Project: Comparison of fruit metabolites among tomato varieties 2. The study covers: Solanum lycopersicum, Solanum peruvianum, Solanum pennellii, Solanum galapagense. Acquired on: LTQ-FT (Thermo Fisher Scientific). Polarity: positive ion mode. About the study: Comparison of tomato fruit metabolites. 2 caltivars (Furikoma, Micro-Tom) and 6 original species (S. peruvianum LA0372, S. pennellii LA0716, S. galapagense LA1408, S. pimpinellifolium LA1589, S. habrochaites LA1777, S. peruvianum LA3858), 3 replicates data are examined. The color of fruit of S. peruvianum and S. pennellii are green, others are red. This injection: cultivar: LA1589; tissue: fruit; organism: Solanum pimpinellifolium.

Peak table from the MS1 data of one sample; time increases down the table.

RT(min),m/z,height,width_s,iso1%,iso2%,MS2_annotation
36.66,376.039,4.8e5,7,-,-,
36.94,376.038,5.8e5,48,-,-,
36.94,378.035,5.6e5,68,14,32,
36.94,810.917,2.3e5,1395,-,-,
37.09,235.181,5.4e5,8,-,-,
37.11,478.293,6.9e5,10,23,1,
37.11,378.036,5.0e5,8,-,-,
37.20,235.181,5.2e5,7,-,-,
37.26,376.039,5.4e5,11,-,-,
37.32,235.181,5.1e5,11,-,-,
37.41,376.038,5.6e5,27,15,1,
37.60,235.181,4.9e5,8,17,-,
37.75,235.181,5.6e5,7,-,-,
37.78,376.038,5.5e5,17,-,-,
37.81,478.293,7.2e5,10,22,-,
37.81,478.287,1.0e5,10,20,-,
37.89,235.181,4.8e5,7,15,-,
38.00,235.181,5.5e5,8,-,-,
38.03,415.212,6.9e5,10,19,-,
38.03,432.239,2.1e5,14,23,-,
38.03,846.446,1.6e5,10,45,12,
38.03,1023.490,1.3e5,14,57,17,
38.03,790.246,1.3e5,14,40,94,
38.21,235.181,5.0e5,8,16,-,
38.27,235.181,6.0e5,28,13,-,
38.27,378.035,5.5e5,62,16,1,
38.40,378.036,5.8e5,9,-,-,
38.73,378.036,5.6e5,8,13,-,
38.80,520.340,1.0e6,12,26,3,
38.80,520.332,1.3e5,12,28,-,
38.83,524.372,9.5e4,34,29,-,
38.85,235.181,5.3e5,6,14,-,
39.04,235.181,5.6e5,46,-,-,
39.07,378.035,5.9e5,44,-,-,
39.13,235.181,6.0e5,19,1,-,
39.48,380.033,1.7e5,9,-,-,
39.64,520.340,1.2e6,14,24,2,
39.64,378.035,5.6e5,22,-,-,
39.80,378.036,5.2e5,6,-,-,
39.85,235.181,6.1e5,68,-,-,
39.93,454.293,1.2e6,11,21,1,
39.93,378.035,5.7e5,36,-,-,
40.19,378.036,5.7e5,8,-,-,
40.34,480.309,3.7e5,12,22,-,
40.51,235.181,5.8e5,40,1,-,
40.54,378.035,5.7e5,20,-,-,
40.77,235.181,5.7e5,11,-,-,
40.80,378.036,5.5e5,15,-,-,
40.95,378.036,5.3e5,9,-,-,
41.15,758.570,4.2e5,524,-,-,
41.20,378.035,5.9e5,54,11,-,
41.20,480.309,2.1e5,14,23,-,
41.35,235.181,6.1e5,38,14,-,
41.41,378.036,5.7e5,15,-,-,
41.41,540.947,9.7e4,737,-,-,
41.57,759.574,1.9e5,507,-,-,
41.61,378.036,5.8e5,8,16,1,
41.76,378.036,5.7e5,8,-,-,
41.92,235.181,5.8e5,8,-,-,
42.05,235.181,6.4e5,58,-,-,
42.08,376.038,6.2e5,255,-,-,
42.08,378.035,5.9e5,9,-,-,
42.17,235.181,5.8e5,8,-,-,
42.40,540.613,1.2e5,737,-,-,
42.54,235.181,6.4e5,59,-,-,
42.54,378.035,5.9e5,35,-,-,
42.70,235.181,5.7e5,7,1,-,
42.73,378.035,6.0e5,14,-,-,
42.82,235.181,5.6e5,7,-,-,
42.82,380.033,1.5e5,10,-,-,
42.93,496.340,1.2e6,20,22,2,
42.96,496.333,1.5e5,18,23,-,
43.10,235.181,5.7e5,6,15,-,
43.17,378.035,6.2e5,29,-,-,
43.28,522.348,9.6e4,18,28,-,
43.31,522.356,6.9e5,18,26,-,
43.36,378.035,6.2e5,18,-,-,
43.51,937.592,1.6e5,42,53,15,
43.58,613.484,2.4e5,41,41,10,
43.61,775.538,2.3e5,42,45,12,
43.61,295.227,2.0e5,7,15,-,
43.61,954.618,1.0e5,44,52,19,
43.76,235.181,6.9e5,42,1,-,
43.83,236.184,1.0e5,48,9,-,
43.93,378.036,5.9e5,12,-,-,
44.06,378.035,6.2e5,32,-,-,
44.18,235.181,6.7e5,38,-,-,
44.18,378.035,6.1e5,22,-,-,
44.34,736.495,1.0e5,52,39,9,
44.55,235.181,6.8e5,7,13,-,
44.62,378.035,6.3e5,37,-,-,
44.70,380.033,1.5e5,7,-,-,
44.82,235.181,6.6e5,7,13,-,
44.82,522.356,3.0e5,26,26,-,C26H53NO7P+
44.90,235.181,6.8e5,7,14,1,
45.04,378.035,6.5e5,63,-,-,
45.04,377.042,9.4e4,106,-,-,
45.19,235.181,6.2e5,7,-,-,
45.25,235.181,7.2e5,32,-,-,
45.47,236.184,9.4e4,34,-,-,
45.73,310.311,1.5e5,31,21,-,
45.81,235.181,6.9e5,50,-,-,
46.52,236.184,9.4e4,15,-,-,
46.55,235.181,7.0e5,63,13,-,
46.58,378.035,6.4e5,58,-,-,
47.15,235.181,7.0e5,34,-,-,
47.15,378.035,6.3e5,223,13,-,
47.17,716.524,7.5e5,160,-,-,
47.23,236.184,9.6e4,27,-,-,
47.34,717.528,3.1e5,156,-,-,
47.45,235.181,6.2e5,7,-,-,
47.57,236.184,9.6e4,20,-,-,
47.76,235.181,6.4e5,10,-,-,
47.88,236.184,1.0e5,25,-,-,
48.19,235.181,7.0e5,58,-,-,
48.53,235.181,6.6e5,19,-,-,
48.81,236.184,9.3e4,21,-,-,
49.30,235.181,7.1e5,69,13,-,
49.45,235.181,6.3e5,7,13,-,
49.47,738.509,1.9e5,74,42,-,
49.47,236.184,9.5e4,7,-,-,
49.98,235.181,7.0e5,25,14,1,
50.59,378.035,6.0e5,35,-,-,
50.79,235.181,6.9e5,45,14,-,
50.79,378.036,6.1e5,12,15,-,
50.88,377.042,9.5e4,99,-,-,
50.92,235.181,7.0e5,12,1,-,
50.98,378.036,6.1e5,8,-,-,
51.21,235.181,6.7e5,44,-,-,
51.34,235.181,7.0e5,8,-,-,
51.57,378.035,6.0e5,27,-,-,
51.57,758.572,1.1e5,149,42,-,
51.92,777.554,1.2e5,37,47,13,
51.98,615.499,1.8e5,35,37,8,
52.01,378.035,6.2e5,29,-,-,
52.05,235.181,6.7e5,33,-,-,
52.24,235.181,7.0e5,8,-,-,
52.31,235.180,6.9e5,11,-,-,
52.43,378.035,6.0e5,15,-,-,
52.50,235.181,6.9e5,67,14,-,
52.63,378.035,6.1e5,32,-,-,
52.66,235.181,6.7e5,10,1,-,
52.66,236.184,9.4e4,8,-,-,
53.07,236.184,9.5e4,86,-,-,
53.45,235.181,6.5e5,8,1,-,
53.71,235.181,6.6e5,8,-,-,
53.71,378.035,5.9e5,50,-,-,
53.71,1123.683,2.0e5,186,66,-,
53.99,235.181,6.3e5,6,-,-,
54.09,235.181,6.7e5,40,-,-,
54.12,378.035,5.4e5,21,-,-,
54.19,235.181,6.2e5,10,-,-,
54.44,378.035,5.3e5,21,-,-,
54.80,714.553,3.8e5,29,44,9,
55.03,609.288,8.8e5,7,-,-,
55.03,376.041,6.8e5,7,15,98,
55.03,235.182,4.9e5,7,13,-,
55.03,810.930,4.4e5,9,-,-,
55.08,378.036,1.2e6,12,14,26,
55.08,376.039,1.1e6,8,9,62,
55.08,235.181,9.0e5,13,7,-,
55.08,610.286,6.2e5,23,-,-,
55.08,540.614,3.4e5,10,89,-,
55.08,376.035,1.7e5,8,14,12,
55.08,377.043,1.7e5,8,5,102,
55.08,236.184,1.1e5,11,-,-,
55.26,308.001,5.8e5,14,11,1,
55.37,308.001,6.5e5,18,11,-,
55.44,309.999,4.0e5,8,-,-,
55.44,610.291,3.1e5,9,-,-,
55.68,810.418,1.4e6,50,87,-,
55.68,308.001,1.1e6,14,9,84,
55.68,235.181,4.3e5,20,1,-,
55.68,311.995,2.9e5,45,-,-,
55.68,265.954,1.1e5,22,6,97,
55.88,810.427,5.3e5,8,88,-,
55.88,308.002,3.8e5,6,12,-,
55.88,610.291,3.1e5,8,-,-,
55.88,311.997,1.3e5,11,-,-,
56.06,235.181,2.5e5,29,-,-,
56.11,609.288,8.5e5,8,-,-,
56.11,810.930,4.8e5,11,54,-,
56.19,308.002,7.6e5,6,-,-,
56.22,810.426,1.2e6,12,47,-,
56.22,310.000,7.2e5,12,-,-,
56.22,610.291,6.6e5,12,-,-,
56.22,235.182,3.1e5,8,12,-,
56.32,308.001,5.6e5,9,-,-,
56.44,308.001,5.2e5,21,-,-,
56.47,610.291,2.9e5,11,-,-,
56.52,235.181,2.3e5,8,15,-,
56.57,235.181,2.6e5,21,13,-,
56.59,311.996,1.2e5,15,-,-,
56.75,310.000,3.7e5,8,-,-,
56.75,610.291,3.0e5,6,-,-,
